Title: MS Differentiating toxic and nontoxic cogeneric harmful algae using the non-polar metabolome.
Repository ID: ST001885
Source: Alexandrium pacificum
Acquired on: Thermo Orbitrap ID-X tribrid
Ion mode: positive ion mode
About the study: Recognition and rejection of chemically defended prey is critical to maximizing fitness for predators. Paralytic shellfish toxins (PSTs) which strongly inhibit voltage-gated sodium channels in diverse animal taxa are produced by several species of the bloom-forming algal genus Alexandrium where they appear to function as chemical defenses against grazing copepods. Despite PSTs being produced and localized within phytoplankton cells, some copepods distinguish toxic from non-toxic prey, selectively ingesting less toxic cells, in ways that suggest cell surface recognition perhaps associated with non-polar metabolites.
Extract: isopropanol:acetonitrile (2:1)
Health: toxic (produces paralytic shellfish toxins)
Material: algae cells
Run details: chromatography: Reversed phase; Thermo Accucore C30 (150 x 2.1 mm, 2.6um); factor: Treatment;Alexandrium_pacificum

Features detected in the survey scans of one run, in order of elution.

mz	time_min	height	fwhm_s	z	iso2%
756.493	3.05	1.1e6	3	1	-
367.336	3.05	1.0e6	2	-	-
710.557	3.05	9.7e5	6	-	-
766.619	3.05	9.1e5	6	1	-
639.483	3.05	8.8e5	5	1	-
772.551	3.05	8.7e5	3	1	-
598.504	3.05	7.9e5	2	-	-
1526.099	3.05	7.6e5	2	-	-
714.531	3.05	7.2e5	4	1	-
610.525	3.05	5.8e5	3	-	-
978.615	3.06	4.1e6	4	1	16
173.449	3.06	8.1e5	7	-	-
752.604	3.06	8.0e5	7	1	-
904.724	3.06	6.7e5	4	1	-
661.465	3.07	4.5e6	4	1	10
909.679	3.07	1.3e6	4	1	-
983.570	3.07	7.4e5	3	1	-
660.505	3.08	8.2e5	4	-	-
687.481	3.08	7.4e5	4	1	-
793.486	3.09	1.5e6	3	1	22
758.557	3.09	1.5e6	4	1	-
1066.652	3.09	1.4e6	4	1	24
868.570	3.09	1.1e6	3	1	-
742.583	3.09	9.8e5	3	1	-
768.489	3.09	5.7e5	3	-	-
708.562	3.10	3.6e6	4	1	9
784.513	3.10	1.5e6	4	-	-
338.342	3.10	1.4e6	6	1	-
667.455	3.10	1.0e6	4	1	-
751.491	3.10	9.8e5	6	1	-
675.676	3.10	7.9e5	4	1	-
882.667	3.10	6.9e5	6	1	-
651.460	3.10	5.7e5	5	-	-
724.534	3.11	2.7e6	3	1	-
822.609	3.11	7.8e5	3	1	-
713.518	3.11	7.7e5	3	1	-
646.504	3.11	6.8e5	10	1	-
1611.059	3.12	2.5e6	3	1	58
1616.015	3.12	1.5e6	3	1	81
635.467	3.12	1.4e6	3	1	-
840.543	3.12	9.0e5	3	1	-
796.572	3.12	6.5e5	3	1	-
887.489	3.12	5.6e5	3	1	-
835.476	3.12	5.5e5	3	-	-
622.423	3.13	8.5e5	2	1	37
419.316	3.13	5.5e5	13	1	-
670.468	3.14	2.6e6	3	1	11
1439.022	3.14	1.5e6	3	1	53
698.499	3.14	9.0e5	4	1	-
333.242	3.14	6.6e5	4	-	-
826.546	3.14	1.5e6	4	1	-
740.546	3.14	1.0e6	4	-	-
610.447	3.15	3.8e6	4	1	9
610.577	3.15	7.6e5	6	-	-
629.408	3.15	7.2e5	4	-	-
1004.630	3.15	5.6e5	3	-	-
686.557	3.16	2.9e6	4	1	12
587.410	3.16	1.8e6	3	1	-
383.400	3.16	8.3e5	4	-	-
722.557	3.17	3.9e6	4	1	14
605.420	3.17	2.5e6	4	1	9
331.227	3.17	1.5e6	4	1	-
582.546	3.17	1.3e6	9	1	-
1387.924	3.17	1.1e6	3	1	-
843.502	3.17	9.9e5	4	1	-
649.458	3.17	9.8e5	4	1	-
1231.815	3.17	8.7e5	4	1	29
1386.921	3.17	7.5e5	3	-	-
876.656	3.17	7.3e5	6	1	26
832.593	3.17	7.0e5	6	1	-
566.499	3.17	6.0e5	3	1	-
1028.631	3.17	5.8e5	4	1	-
888.635	3.18	4.5e6	3	1	18
906.538	3.18	3.3e6	3	1	25
598.447	3.18	1.5e6	4	1	-
730.583	3.18	1.4e6	4	1	-
787.464	3.18	1.3e6	4	1	11
760.513	3.18	7.9e5	5	-	-
616.515	3.18	6.7e5	4	1	-
643.376	3.18	6.0e5	4	1	-
810.540	3.18	6.0e5	3	1	-
664.536	3.19	2.9e6	3	1	21
870.588	3.19	1.5e6	6	1	-
812.604	3.19	1.2e6	6	1	16
799.554	3.19	1.1e6	3	1	-
841.578	3.19	8.7e5	6	-	-
797.555	3.19	8.5e5	3	1	-
620.489	3.19	7.8e5	7	-	-
785.508	3.19	7.7e5	4	-	-
976.664	3.19	6.3e5	4	1	-
844.630	3.19	6.0e5	6	1	-
649.504	3.19	6.0e5	4	1	-
818.578	3.20	1.5e6	3	1	-
814.583	3.20	1.1e6	4	1	-
624.483	3.20	1.0e6	5	1	32
568.530	3.20	9.5e5	6	-	-
611.467	3.20	8.5e5	3	1	-
652.515	3.20	7.6e5	4	1	-
738.515	3.20	7.1e5	4	1	-
1116.668	3.20	6.9e5	6	1	-
954.615	3.20	6.7e5	6	-	-
638.499	3.20	6.6e5	4	1	-
848.604	3.20	6.5e5	3	-	-
642.473	3.20	6.0e5	12	1	-
689.497	3.20	5.9e5	3	-	-
694.562	3.20	5.7e5	4	-	-
1021.592	3.22	1.3e6	4	1	24
728.567	3.24	1.8e6	6	1	-
856.558	3.24	1.0e6	4	1	-
1744.200	3.25	3.2e6	3	1	78
784.557	3.25	7.8e5	4	1	-
788.604	3.26	1.5e6	4	1	-
904.599	3.26	1.2e6	4	1	-
297.279	3.26	9.0e5	3	-	-
838.619	3.26	7.3e5	3	-	-
1644.168	3.27	1.7e6	3	1	67
810.528	3.27	1.4e6	4	1	-
858.540	3.27	1.2e6	3	1	-
674.520	3.28	3.6e6	4	1	-
868.673	3.28	8.2e5	4	1	-
1544.137	3.29	2.1e6	3	1	44
612.462	3.30	2.8e6	4	1	-
620.510	3.30	1.8e6	4	1	-
746.557	3.30	1.3e6	4	1	-
173.449	3.30	1.0e6	8	-	-
653.441	3.30	9.7e5	4	1	-
716.546	3.30	5.7e5	6	-	-
1425.007	3.31	3.4e6	3	1	38
589.425	3.31	2.2e6	2	1	9
740.546	3.32	4.6e6	3	1	13
716.567	3.32	4.4e6	3	1	8
607.436	3.32	4.1e6	3	1	8
698.499	3.32	3.8e6	4	1	10
465.514	3.32	3.5e6	6	1	-
845.518	3.32	2.1e6	4	1	15
754.562	3.32	1.7e6	4	1	-
333.242	3.32	1.5e6	3	1	-
808.524	3.32	1.5e6	4	1	-
1400.983	3.32	1.0e6	3	1	57
645.392	3.32	9.4e5	3	-	-
831.618	3.32	7.2e5	6	-	-
830.614	3.32	7.1e5	10	-	-
522.473	3.32	6.1e5	2	-	-
798.528	3.32	6.1e5	3	-	-
636.462	3.33	1.4e6	4	1	-
804.598	3.33	9.7e5	3	1	-
600.462	3.33	9.4e5	3	1	-
574.447	3.33	8.3e5	4	1	-
1235.846	3.34	1.3e6	3	1	34
816.599	3.34	7.2e5	5	1	-
547.472	3.34	6.7e5	4	1	-
816.562	3.35	2.9e6	4	1	-
736.513	3.35	2.8e6	4	1	10
640.515	3.35	1.3e6	6	1	9
740.531	3.35	1.2e6	4	-	-
645.470	3.35	8.5e5	4	1	-
762.531	3.35	7.4e5	6	1	-
668.546	3.36	9.4e5	3	1	-
821.518	3.36	9.0e5	3	1	-
447.347	3.36	8.9e5	3	-	-
436.342	3.36	8.4e5	3	1	-
492.405	3.36	6.8e5	4	-	-
478.389	3.36	6.0e5	6	-	-
719.486	3.36	5.8e5	4	1	-
903.667	3.37	2.8e6	4	1	19
824.646	3.37	1.7e6	4	1	13
712.572	3.37	1.3e6	6	1	12
536.588	3.37	7.7e5	3	-	-
768.635	3.37	7.3e5	4	1	-
590.445	3.37	2.3e6	4	1	-
754.619	3.37	1.1e6	5	1	-
684.541	3.38	1.0e6	8	1	11
843.755	3.38	6.6e5	7	-	-
806.542	3.40	3.7e6	4	1	14
815.805	3.41	4.0e6	3	1	14
865.579	3.41	2.8e6	4	-	-
1212.213	3.41	1.9e6	3	1	42
880.928	3.41	1.7e6	4	1	17
787.693	3.41	1.1e6	7	1	20
894.944	3.41	6.9e5	3	1	-
512.551	3.41	6.4e5	4	1	-
173.449	3.41	6.3e5	4	-	-
419.397	3.42	4.1e6	4	1	4
442.473	3.42	3.6e6	6	1	-
470.504	3.42	2.5e6	5	1	-
441.453	3.42	2.4e6	5	1	-
798.588	3.42	1.9e6	14	-	-
859.539	3.42	1.7e6	3	1	19
843.646	3.43	1.1e6	4	1	17
748.572	3.43	6.1e5	5	1	-
616.461	3.44	2.1e6	4	1	9
536.588	3.44	7.3e5	4	1	-
576.483	3.45	1.1e6	4	1	-
605.476	3.45	1.1e6	4	1	-
1256.736	3.45	7.6e5	5	1	28
780.620	3.46	2.6e6	3	1	11
603.460	3.46	1.4e6	4	1	-
628.551	3.46	1.2e6	4	1	-
636.629	3.46	9.4e5	3	1	-
871.533	3.46	8.8e5	2	1	-
